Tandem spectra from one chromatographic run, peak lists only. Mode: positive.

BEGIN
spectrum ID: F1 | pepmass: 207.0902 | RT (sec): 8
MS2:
166.0034   0.50
165.9625   1.00
165.1036   0.12
165.0628   0.25
147.0874   0.12
124.0526   0.43
123.0955   0.43
102.9653   0.10
END

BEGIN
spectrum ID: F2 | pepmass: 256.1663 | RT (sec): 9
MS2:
256.1674   0.55
239.1401   1.00
214.9492   0.04
214.1553   0.13
203.1778   0.03
196.1442   0.04
196.0146   0.04
195.1165   0.03
173.1268   0.03
163.0749   0.61
155.0881   0.03
154.9873   0.04
154.9738   0.12
133.0865   0.03
127.0861   0.17
113.9503   0.09
105.0334   0.21
102.0911   0.05
89.0582   0.03
85.0373   0.04
84.0798   0.03
59.0525   0.07
END

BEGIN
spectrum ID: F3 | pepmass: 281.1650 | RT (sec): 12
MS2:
239.1431   0.01
207.0844   0.20
206.0820   0.10
205.0784   0.04
198.0789   0.01
160.9913   0.01
151.0232   1.00
150.0215   0.82
149.0181   0.58
123.0289   0.03
122.0281   0.03
121.0247   0.03
98.9724   0.01
93.0311   0.01
84.0783   0.01
57.0711   0.01
END

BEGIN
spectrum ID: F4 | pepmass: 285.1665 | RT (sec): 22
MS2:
267.1153   0.01
225.0266   0.02
202.9624   1.00
186.9896   0.04
186.8228   0.01
179.0345   0.04
177.0367   0.02
166.9455   0.03
142.0802   0.01
120.9620   0.45
114.8887   0.03
112.8916   0.24
104.9893   0.04
END

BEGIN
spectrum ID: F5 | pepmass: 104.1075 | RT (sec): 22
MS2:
104.1053   1.00
88.0740   0.01
60.0813   0.29
59.0760   0.02
58.0657   0.20
END

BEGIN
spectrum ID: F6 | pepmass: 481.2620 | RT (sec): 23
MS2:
481.2572   0.45
444.9077   0.02
398.9206   0.15
382.9483   0.19
317.1139   0.03
316.9197   0.98
300.9455   0.83
284.9715   0.08
284.8056   0.01
234.9155   0.23
218.9423   0.82
202.9681   0.07
136.9396   1.00
120.9662   0.02
112.8954   0.01
END

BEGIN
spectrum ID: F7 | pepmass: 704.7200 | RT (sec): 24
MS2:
704.7170   1.00
606.7469   0.25
548.7831   0.10
540.8782   0.11
540.7083   0.07
524.7411   0.24
508.7679   0.15
458.8776   0.05
450.8054   0.07
442.9030   0.05
442.7308   0.05
426.7654   0.10
294.8722   0.19
292.8756   0.30
278.9003   0.08
276.9060   0.05
270.8285   0.12
268.8303   0.11
166.9499   0.05
136.9398   0.05
114.8920   0.07
112.8949   0.10
END

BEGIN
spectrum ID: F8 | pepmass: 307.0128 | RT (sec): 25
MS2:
307.0134   1.00
290.1741   0.01
290.1044   0.01
272.1358   0.02
263.0623   0.01
249.1068   0.01
247.1079   0.01
247.0839   0.04
225.1060   0.01
225.0862   0.02
225.0458   0.07
225.0096   0.01
224.9825   0.01
210.9798   0.01
202.9679   0.03
167.0886   0.02
166.9500   0.18
150.9758   0.02
136.9402   0.03
114.8924   0.04
112.8965   0.10
98.9227   0.02
END

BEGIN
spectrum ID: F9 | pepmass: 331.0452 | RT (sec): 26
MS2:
331.0449   1.00
299.1403   0.03
287.0547   0.27
269.0430   0.18
251.0336   0.08
249.0837   0.02
249.0531   0.05
249.0295   0.05
248.9568   0.02
243.0638   0.03
225.0544   0.12
207.0428   0.13
195.0421   0.03
183.0427   0.02
181.0646   0.06
179.0505   0.02
166.9498   0.40
163.0534   0.03
150.9766   0.04
124.0052   0.02
114.8914   0.02
109.9906   0.02
END

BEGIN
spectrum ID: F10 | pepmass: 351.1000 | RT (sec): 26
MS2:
351.1006   1.00
317.0643   0.02
291.1502   0.01
291.0513   0.02
291.0349   0.07
276.9018   0.03
269.1393   0.03
269.1164   0.02
269.1015   0.02
269.0769   0.02
268.9977   0.35
268.8321   0.14
268.0914   0.02
263.0417   0.02
253.1334   0.02
253.0864   0.03
252.8542   0.02
186.9943   0.18
168.9468   0.02
136.9423   0.02
112.8955   0.16
104.9925   0.09
END

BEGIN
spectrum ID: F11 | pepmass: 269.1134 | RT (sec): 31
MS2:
252.1664   0.06
251.2051   0.04
251.1767   0.04
251.1588   0.07
251.1269   0.57
237.1463   0.07
233.1568   0.06
223.1388   0.08
209.1488   0.05
209.1164   1.00
205.1218   0.05
191.1425   0.08
186.9968   0.11
177.1275   0.04
153.0543   0.21
151.1157   0.05
149.0998   0.04
139.0404   0.05
135.0423   0.06
109.0998   0.04
104.9916   0.06
91.0550   0.04
END

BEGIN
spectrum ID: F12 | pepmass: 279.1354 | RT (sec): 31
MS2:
205.0860   0.11
149.0229   1.00
121.0281   0.04
END

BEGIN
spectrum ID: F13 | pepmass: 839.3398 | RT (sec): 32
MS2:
839.3405   0.16
453.1673   1.00
425.1363   0.36
END

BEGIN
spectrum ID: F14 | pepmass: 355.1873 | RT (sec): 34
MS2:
355.1863   1.00
338.2188   0.05
337.2295   0.05
320.1848   0.04
320.1639   0.05
319.2247   0.05
309.0046   0.31
299.1424   0.05
297.1640   0.04
295.1248   0.04
295.0123   0.04
294.9885   0.23
294.9324   0.10
293.0211   0.04
265.0145   0.08
259.1694   0.04
250.9951   0.04
247.0905   0.14
201.0864   0.12
160.0583   0.12
132.0637   0.05
59.0616   0.04
END

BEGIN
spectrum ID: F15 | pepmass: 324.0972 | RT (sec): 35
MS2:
324.0995   1.00
307.2269   0.09
307.1855   0.10
307.1384   0.25
289.2055   0.06
289.1311   0.04
283.1315   0.05
279.1628   0.05
279.0979   0.05
277.1378   0.12
275.1177   0.10
265.1169   0.09
264.9837   0.03
243.1022   0.03
219.1780   0.03
205.0770   0.05
159.0820   0.05
155.0349   0.03
149.0245   0.04
147.0461   0.06
101.0600   0.05
95.0872   0.03
END

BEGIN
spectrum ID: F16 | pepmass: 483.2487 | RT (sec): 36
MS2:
483.2483   1.00
466.3506   0.01
466.1954   0.01
466.1745   0.04
466.1603   0.02
465.3630   0.01
465.3503   0.01
447.3445   0.01
434.1413   0.01
425.1413   0.02
423.2256   0.02
423.1789   0.01
415.2125   0.19
385.2013   0.01
377.0906   0.01
353.0721   0.01
319.1140   0.01
281.1429   0.03
135.0793   0.02
119.0859   0.10
97.0766   0.01
69.0465   0.20
END

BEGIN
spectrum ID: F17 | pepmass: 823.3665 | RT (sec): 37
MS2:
823.3622   0.43
453.1649   0.10
437.1920   1.00
409.1619   0.30
END

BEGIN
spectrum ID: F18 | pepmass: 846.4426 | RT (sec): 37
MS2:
846.4409   0.25
432.2370   0.51
415.2103   1.00
397.1992   0.02
295.1153   0.02
281.1370   0.07
135.0800   0.03
119.0851   0.11
END

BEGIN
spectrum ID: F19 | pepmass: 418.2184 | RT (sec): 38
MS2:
418.2218   1.00
403.1886   0.02
401.2549   0.07
401.1832   0.02
401.1111   0.02
383.2368   0.02
383.2142   0.02
383.1505   0.04
369.2589   0.03
351.2599   0.03
351.2372   0.06
337.2410   0.02
236.1463   0.01
137.0845   0.03
136.0896   0.02
135.0850   0.02
133.0644   0.02
121.0916   0.10
120.0892   0.30
119.0846   0.35
115.0509   0.02
88.1140   0.02
END

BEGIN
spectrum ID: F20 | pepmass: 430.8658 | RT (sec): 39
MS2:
415.2199   0.32
297.1297   1.00
279.1251   0.31
147.0652   0.02
133.0650   0.91
129.0522   0.03
119.0875   0.15
105.0734   0.03
END

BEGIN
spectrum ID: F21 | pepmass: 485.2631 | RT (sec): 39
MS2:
485.2660   1.00
483.7267   0.01
449.3566   0.01
443.9724   0.01
431.3615   0.01
425.1375   0.03
424.9881   0.01
417.2251   0.02
403.3615   0.01
368.0011   0.01
334.0966   0.01
321.2094   0.01
284.1791   0.01
185.0136   0.02
120.0856   0.01
89.0592   0.01
71.0822   0.01
71.0618   0.34
69.0469   0.01
END

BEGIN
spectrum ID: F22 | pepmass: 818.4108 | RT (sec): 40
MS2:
818.4166   0.42
782.1796   0.01
453.1736   0.02
437.1933   0.03
432.2364   0.61
415.2118   1.00
413.8874   0.02
404.2560   0.01
404.2125   0.11
397.1946   0.03
387.1849   0.25
368.0116   0.01
331.1218   0.01
281.1389   0.05
267.1223   0.02
135.0781   0.02
119.0851   0.08
END

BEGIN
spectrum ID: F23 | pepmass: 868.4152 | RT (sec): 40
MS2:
454.1715   1.00
453.1669   0.99
END

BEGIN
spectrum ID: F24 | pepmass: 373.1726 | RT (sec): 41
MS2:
373.1766   1.00
356.2567   0.04
356.1154   0.06
356.0169   0.04
355.2463   0.05
338.2682   0.03
338.2339   0.04
338.2003   0.04
332.0475   0.09
331.0411   0.15
320.2742   0.04
320.2295   0.11
306.2131   0.03
305.2461   0.06
286.1425   0.48
271.9422   0.03
225.0494   0.04
201.0533   0.10
119.0828   0.04
119.0483   0.05
88.1123   0.35
59.0620   0.46
END

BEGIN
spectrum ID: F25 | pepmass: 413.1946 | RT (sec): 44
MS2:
413.1950   1.00
396.2910   0.10
396.2601   0.06
395.3154   0.08
395.2899   0.03
381.2500   0.04
371.0834   0.07
359.2756   0.04
354.0206   0.03
353.0440   0.14
353.0210   0.21
312.1604   0.04
284.1867   0.04
279.1250   0.05
279.1133   0.06
245.1209   0.03
227.1019   0.05
159.0827   0.03
135.0714   0.05
133.0647   0.32
119.0845   0.09
111.0430   0.04
END

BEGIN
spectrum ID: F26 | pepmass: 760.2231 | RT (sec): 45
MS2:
760.2253   0.75
454.1668   0.04
453.1821   0.02
453.1537   0.02
438.1866   0.02
437.1938   0.04
432.2457   0.04
415.2119   0.24
367.9969   0.02
346.3257   0.01
346.1922   0.03
346.0189   1.00
345.1320   0.02
345.0160   0.02
302.0239   0.06
301.0240   0.02
286.0045   0.02
281.1400   0.02
258.0384   0.02
214.0503   0.01
135.0804   0.02
119.0854   0.06
END

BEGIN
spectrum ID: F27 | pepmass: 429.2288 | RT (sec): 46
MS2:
429.2317   1.00
412.2995   0.06
411.3292   0.03
411.2456   0.03
411.1778   0.03
394.3099   0.04
369.1852   0.51
369.0072   0.10
358.2762   0.03
347.1856   0.03
325.0056   0.05
313.1214   0.36
309.1603   0.03
295.1174   0.06
279.1182   0.05
277.0928   0.03
257.0610   0.07
135.0800   0.04
133.0984   0.11
133.0643   0.14
119.0836   0.18
59.0626   0.04
END

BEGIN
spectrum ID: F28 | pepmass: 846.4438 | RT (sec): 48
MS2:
846.4432   0.20
432.2378   0.31
415.2115   1.00
397.2026   0.01
295.1170   0.01
281.1382   0.06
135.0796   0.02
119.0857   0.08
END

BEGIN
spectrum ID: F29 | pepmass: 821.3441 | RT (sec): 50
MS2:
821.3529   0.26
453.1665   1.00
437.1928   0.19
407.1804   0.13
407.1403   0.14
405.9578   0.02
END

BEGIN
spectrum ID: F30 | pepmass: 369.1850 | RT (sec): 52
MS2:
369.1802   1.00
352.2858   0.02
351.3163   0.01
351.2912   0.02
337.2271   0.02
333.2870   0.01
319.2281   0.01
313.1191   0.99
312.1318   0.02
310.2773   0.01
309.1672   0.01
257.0569   0.11
227.0476   0.03
219.1014   0.01
175.0150   0.05
173.0974   0.03
147.1151   0.01
133.0616   0.02
129.0668   0.01
83.0490   0.08
END

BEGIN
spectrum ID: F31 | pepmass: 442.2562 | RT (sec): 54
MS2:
442.2622   1.00
425.3203   0.03
425.2901   0.02
425.2587   0.03
407.3215   0.03
407.3028   0.03
407.2585   0.06
406.3343   0.02
397.2002   0.13
393.2566   0.03
389.3143   0.08
388.3270   0.02
378.3568   0.03
371.2968   0.04
327.2985   0.03
263.1277   0.03
135.0767   0.02
119.0867   0.13
100.1115   0.05
88.1110   0.03
74.0975   0.03
59.0630   0.02
END

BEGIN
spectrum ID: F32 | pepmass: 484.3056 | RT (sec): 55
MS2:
484.3050   1.00
467.3713   0.24
467.3402   0.02
466.3528   0.01
449.3602   0.30
449.2201   0.02
431.3536   0.27
421.3704   0.02
416.2139   0.02
413.3727   0.01
413.3423   0.12
403.3554   0.14
395.3312   0.02
389.3377   0.04
387.3279   0.01
385.3574   0.02
371.3329   0.02
319.2319   0.02
317.2548   0.01
279.2263   0.02
217.1926   0.02
88.1122   0.33
END

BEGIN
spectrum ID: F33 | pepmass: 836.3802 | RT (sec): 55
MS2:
800.1628   0.02
776.3154   0.03
453.1524   0.05
451.1665   0.06
438.2367   0.04
438.1942   1.00
438.1497   0.04
437.1940   0.92
436.8012   0.03
432.2297   0.06
423.1544   0.03
422.3158   0.03
422.2777   0.11
422.2425   0.04
422.2007   0.38
422.1669   0.07
421.9307   0.04
421.1997   0.54
415.2172   0.08
405.1694   0.08
287.1523   0.03
119.0801   0.02
END

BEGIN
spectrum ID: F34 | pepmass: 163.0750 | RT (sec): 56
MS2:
163.0757   0.89
146.0918   0.03
134.0953   0.01
105.0333   1.00
102.9701   0.01
91.0557   0.02
77.0397   0.51
51.0279   0.02
END

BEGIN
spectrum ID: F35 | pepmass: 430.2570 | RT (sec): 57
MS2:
430.2585   1.00
413.3335   0.03
413.3033   0.02
413.2087   0.34
395.2878   0.02
395.1895   0.04
395.1717   0.02
381.2645   0.04
377.3018   0.03
370.2008   0.03
345.2502   0.02
331.2880   0.02
314.1240   0.02
279.1230   0.12
251.1266   0.10
133.0645   0.21
119.0850   0.03
115.0744   0.16
102.1259   0.02
88.1129   0.83
88.0758   0.02
71.0503   0.03
END

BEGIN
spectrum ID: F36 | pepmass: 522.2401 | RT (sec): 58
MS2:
522.2416   0.26
505.3584   0.02
505.2198   0.23
466.1781   0.02
449.1503   1.00
447.7319   0.01
393.0830   0.39
385.1676   0.02
337.0217   0.09
260.9927   0.04
105.0719   0.02
END

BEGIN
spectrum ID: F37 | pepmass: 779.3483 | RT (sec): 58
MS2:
717.1381   0.02
467.2522   0.02
467.2238   0.02
467.1972   0.01
467.1698   0.03
453.1851   0.02
453.1567   0.02
437.1900   1.00
437.1269   0.03
436.1539   0.03
381.1097   0.26
365.1351   0.57
275.2764   0.04
274.2897   0.02
274.2758   0.06
END

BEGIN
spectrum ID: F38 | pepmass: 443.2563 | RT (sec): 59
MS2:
443.2559   1.00
425.3670   0.12
425.3037   0.02
425.1692   0.02
408.3199   0.05
408.2666   0.02
407.3536   0.11
398.2300   0.04
390.3102   0.02
389.3641   0.02
389.3362   0.18
371.3221   0.04
339.0000   0.01
280.2283   0.01
264.1332   0.03
255.1145   0.01
147.1209   0.03
120.0881   0.02
119.0857   0.11
101.1101   0.03
100.1103   0.02
59.0627   0.26
END

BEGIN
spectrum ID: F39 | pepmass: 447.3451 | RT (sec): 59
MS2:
430.2585   0.03
430.2385   0.04
430.2101   0.02
429.3405   0.04
429.3214   0.05
429.2884   0.05
412.3285   0.04
412.2511   0.04
411.3316   0.17
401.3484   0.02
387.3206   0.09
380.2689   0.03
365.2204   0.09
365.1355   1.00
353.2145   0.02
348.2559   0.02
281.1512   0.06
165.0284   0.02
149.0202   0.06
119.0851   0.03
89.1126   0.03
59.0629   0.04
END

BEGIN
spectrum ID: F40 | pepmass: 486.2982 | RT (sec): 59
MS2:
486.2983   1.00
484.7701   0.02
469.3895   0.05
469.3687   0.06
469.3353   0.02
469.2589   0.02
468.3823   0.02
451.3782   0.01
451.3437   0.06
445.2180   0.01
433.3741   0.10
433.3449   0.03
419.3180   0.03
415.3728   0.05
415.3497   0.07
415.3266   0.02
397.3453   0.01
389.9868   0.01
275.2436   0.02
123.1143   0.02
88.1120   0.35
59.0634   0.02
END

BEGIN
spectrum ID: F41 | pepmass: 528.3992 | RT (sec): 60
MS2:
511.4381   0.05
511.3888   1.00
493.3913   0.58
475.3872   0.27
472.1322   0.06
468.2681   0.05
429.3633   0.09
415.2294   0.04
393.3114   0.06
391.2826   0.07
387.2548   0.07
371.2232   0.34
345.2720   0.05
317.2708   0.06
289.2520   0.06
281.2469   0.10
279.2327   0.08
221.1360   0.04
185.1890   0.05
177.1146   0.10
133.0871   0.11
89.0599   0.07
END

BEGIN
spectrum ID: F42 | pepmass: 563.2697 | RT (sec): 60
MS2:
563.2705   1.00
546.3408   0.01
527.2986   0.01
503.3122   0.03
503.2913   0.02
503.2054   0.02
503.1167   0.02
503.0107   0.01
466.4045   0.02
459.1728   0.01
285.1667   0.01
251.1555   0.01
59.0624   0.08
END

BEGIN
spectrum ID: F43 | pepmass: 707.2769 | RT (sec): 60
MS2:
707.2768   0.21
689.1537   0.01
649.2292   0.01
647.1971   0.02
437.2053   0.01
429.2358   0.01
395.2437   0.04
395.2010   0.01
365.2575   0.01
365.1373   1.00
275.2696   0.02
END

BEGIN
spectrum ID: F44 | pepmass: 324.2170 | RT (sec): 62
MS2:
324.2197   1.00
307.2360   0.07
307.2161   0.19
307.1887   0.08
307.1581   0.07
306.2139   0.07
289.2185   0.05
289.1620   0.21
282.1630   0.08
279.2072   0.03
279.1614   0.37
279.0971   0.14
205.0831   0.36
195.0614   0.09
177.0573   0.09
149.0576   0.05
149.0242   0.44
121.1025   0.03
109.0994   0.04
105.0331   0.03
95.0901   0.06
88.1133   0.03
END

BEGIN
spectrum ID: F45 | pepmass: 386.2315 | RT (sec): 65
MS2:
369.2982   0.05
369.1851   0.39
351.2872   0.09
351.2064   0.03
337.2316   0.02
333.2864   0.04
333.2662   0.02
319.2240   0.02
313.1191   1.00
305.2905   0.02
257.0593   0.04
219.1367   0.07
215.1419   0.37
187.1130   0.05
173.1286   0.03
173.0938   0.02
159.1162   0.02
159.0811   0.08
145.1003   0.04
119.0878   0.02
74.0966   0.09
57.0716   0.02
END

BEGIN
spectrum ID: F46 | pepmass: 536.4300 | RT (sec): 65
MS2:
519.4059   0.21
519.2333   0.43
501.3940   1.00
483.3794   0.20
465.3708   0.12
449.1475   0.10
405.2931   0.08
399.1801   0.12
393.3015   0.04
393.0931   0.05
389.2957   0.03
371.2901   0.04
281.0522   0.04
279.1167   0.05
277.2143   0.13
251.2013   0.06
223.1701   0.14
205.1576   0.06
187.1496   0.04
163.1490   0.04
133.0674   0.06
105.0689   0.04
END

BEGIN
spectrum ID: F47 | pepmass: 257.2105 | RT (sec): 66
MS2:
240.1485   0.24
240.1323   0.20
225.1830   0.14
221.2353   0.05
215.1539   0.05
215.1375   0.24
214.9573   0.05
196.9540   0.21
189.1599   0.15
173.1277   1.00
169.1667   0.07
164.0821   0.06
154.9265   0.07
131.0818   0.39
127.0878   0.08
102.0941   0.11
98.9744   0.14
95.0903   0.11
89.0456   0.05
89.0344   0.17
81.0739   0.05
57.0719   0.10
END

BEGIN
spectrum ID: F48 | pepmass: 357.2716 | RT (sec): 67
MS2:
340.2896   0.31
340.2493   0.26
340.2386   0.15
340.2196   0.20
340.1765   0.91
339.3075   0.20
339.2510   0.20
322.2790   0.47
322.2323   0.30
321.2917   0.25
289.2062   0.19
284.1189   0.44
283.1142   0.28
274.2752   0.18
256.9620   0.44
231.2047   0.13
227.0562   0.17
171.1187   0.11
128.0666   0.13
121.1025   0.12
81.0703   0.17
59.0635   1.00
END

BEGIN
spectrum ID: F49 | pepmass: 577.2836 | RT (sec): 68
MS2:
575.4401   0.14
560.4066   0.54
560.3713   0.14
560.2950   0.29
559.3967   0.35
541.3759   0.10
519.3283   1.00
517.3066   0.20
517.2860   0.10
517.1817   0.13
495.2383   0.10
467.1809   0.09
457.2614   0.09
435.1794   0.09
419.1817   0.31
414.2857   0.15
335.1330   0.19
319.2332   0.10
220.9709   0.09
184.0792   0.16
133.0968   0.15
59.0629   0.35
END

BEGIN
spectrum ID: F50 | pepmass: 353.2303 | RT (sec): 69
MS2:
336.2862   1.00
335.2918   0.21
335.2608   0.14
335.2329   0.13
321.2440   0.11
317.2617   0.11
289.2178   0.03
265.1737   0.10
263.0346   0.07
261.0834   0.03
232.9223   0.08
229.2181   0.06
195.1243   0.16
178.1254   0.04
151.0776   0.11
133.0792   0.17
119.0866   0.03
109.1018   0.03
89.0627   0.07
85.1003   0.08
75.1035   0.10
74.0974   0.14
END

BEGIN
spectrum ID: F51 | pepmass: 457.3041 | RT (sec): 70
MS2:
457.3041   1.00
440.3408   0.03
440.3112   0.02
440.2623   0.02
439.3728   0.01
439.3551   0.02
425.2621   0.01
422.3336   0.03
404.3141   0.03
403.3725   0.01
399.2547   0.07
398.2081   0.01
397.2237   0.05
374.2322   0.01
346.0210   0.01
337.2046   0.04
161.1321   0.04
149.1340   0.01
135.0783   0.02
119.0854   0.01
88.1141   0.01
59.0630   0.18
END

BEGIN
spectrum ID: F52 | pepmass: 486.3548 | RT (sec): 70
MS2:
486.3560   1.00
469.3872   0.25
469.1776   0.05
451.3775   0.18
451.3339   0.04
433.3619   0.23
419.3172   0.02
415.3587   0.38
405.3890   0.02
405.3625   0.05
399.2560   0.07
397.3505   0.12
391.3550   0.02
383.1130   0.02
377.2759   0.02
349.3217   0.02
337.1630   0.02
317.2524   0.03
303.2236   0.02
279.2299   0.03
165.1625   0.01
88.1126   0.35
END

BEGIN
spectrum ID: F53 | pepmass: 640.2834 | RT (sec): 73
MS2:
640.2906   1.00
638.2366   0.02
623.2892   0.02
623.2545   0.20
582.3014   0.04
580.3245   0.02
580.2816   0.05
567.2021   0.14
566.3184   0.06
558.2933   0.43
556.2987   0.02
542.3260   0.31
537.1929   0.10
520.3343   0.02
511.1237   0.06
499.2374   0.02
499.2112   0.07
483.2530   0.08
477.1752   0.07
361.1590   0.01
262.0803   0.02
104.1087   0.02
END

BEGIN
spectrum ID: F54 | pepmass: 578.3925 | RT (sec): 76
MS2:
578.3919   0.16
520.3390   1.00
502.3262   0.06
184.0730   0.13
104.1073   0.02
END

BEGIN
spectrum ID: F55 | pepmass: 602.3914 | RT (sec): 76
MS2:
602.3913   0.15
544.3394   1.00
526.3278   0.06
184.0724   0.11
104.1068   0.02
END

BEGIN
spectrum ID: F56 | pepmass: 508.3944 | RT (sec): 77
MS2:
508.3976   0.46
491.3766   1.00
490.3307   0.10
473.3596   0.84
473.3189   0.08
455.3591   0.13
455.3407   0.05
437.3320   0.14
403.3559   0.08
391.2757   0.09
377.2834   0.09
377.2639   0.15
341.2406   0.06
323.2426   0.08
313.2370   0.10
257.1917   0.06
243.1688   0.07
230.2453   0.10
223.1706   0.12
187.1536   0.07
184.0731   0.94
171.1086   0.07
END

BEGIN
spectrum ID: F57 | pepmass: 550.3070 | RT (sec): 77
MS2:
542.3238   0.79
533.3843   0.16
533.2924   0.07
533.2668   0.82
533.2394   0.49
515.3776   0.09
499.2194   0.09
492.3448   0.14
491.2987   0.13
491.2696   1.00
483.2565   0.09
483.2457   0.14
477.2421   0.20
473.2514   0.11
447.2527   0.27
387.2643   0.08
311.2679   0.07
272.2756   0.11
265.1158   0.10
259.1204   0.06
119.0845   0.42
104.1066   0.31
END

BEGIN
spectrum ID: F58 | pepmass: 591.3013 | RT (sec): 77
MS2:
589.4394   0.03
574.4212   0.03
574.4038   0.10
574.3864   0.04
573.4635   0.03
561.2825   0.03
532.2961   0.02
532.2520   1.00
531.2502   0.20
408.2761   0.02
408.2616   0.06
386.2740   0.03
313.2401   0.04
313.2200   0.04
291.2386   0.05
104.1073   0.07
59.0647   0.03
END

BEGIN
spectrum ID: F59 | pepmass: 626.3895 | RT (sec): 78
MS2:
626.3974   0.15
609.4757   0.02
591.4702   0.02
591.4478   0.01
568.3382   1.00
566.3250   0.02
550.3300   0.05
544.3386   0.01
542.3241   0.02
503.1997   0.01
461.2084   0.02
184.0731   0.08
104.1074   0.02
END

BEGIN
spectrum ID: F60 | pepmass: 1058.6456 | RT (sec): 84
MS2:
1058.6448   1.00
1040.6184   0.02
1039.6517   0.01
1022.6823   0.01
798.9655   0.02
592.3508   0.01
568.3298   0.02
566.3213   0.08
560.3005   0.01
559.2906   0.02
558.3101   0.02
558.2897   0.03
543.3379   0.02
543.3070   0.01
542.3583   0.01
542.3215   0.19
534.3022   0.01
520.3401   0.09
519.3254   0.02
518.3243   0.06
518.2981   0.01
483.2516   0.04
END

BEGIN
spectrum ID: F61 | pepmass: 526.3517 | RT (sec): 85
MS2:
518.3408   0.03
509.3998   0.07
508.2792   0.64
491.4108   0.06
491.3734   0.09
473.3585   0.03
467.2711   0.82
465.2368   0.10
423.2522   0.09
385.2729   1.00
384.0645   0.03
354.2730   0.09
353.1842   0.03
343.2811   0.03
337.2673   0.04
311.2352   0.05
293.2408   0.03
267.1852   0.03
249.1817   0.04
161.0186   0.04
104.1081   0.09
62.0627   0.03
END

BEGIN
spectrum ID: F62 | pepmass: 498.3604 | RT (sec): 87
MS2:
481.3760   0.06
480.3370   0.17
327.2011   0.02
186.0777   0.38
185.0769   0.48
184.0731   1.00
124.9996   0.04
104.1073   0.02
86.0970   0.02
END

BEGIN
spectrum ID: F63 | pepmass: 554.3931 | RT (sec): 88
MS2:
554.3934   0.16
496.3404   1.00
478.3294   0.05
184.0730   0.24
104.1079   0.01
END

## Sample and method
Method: positive mode QTOF lipidomics
Run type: pooled QC
Title: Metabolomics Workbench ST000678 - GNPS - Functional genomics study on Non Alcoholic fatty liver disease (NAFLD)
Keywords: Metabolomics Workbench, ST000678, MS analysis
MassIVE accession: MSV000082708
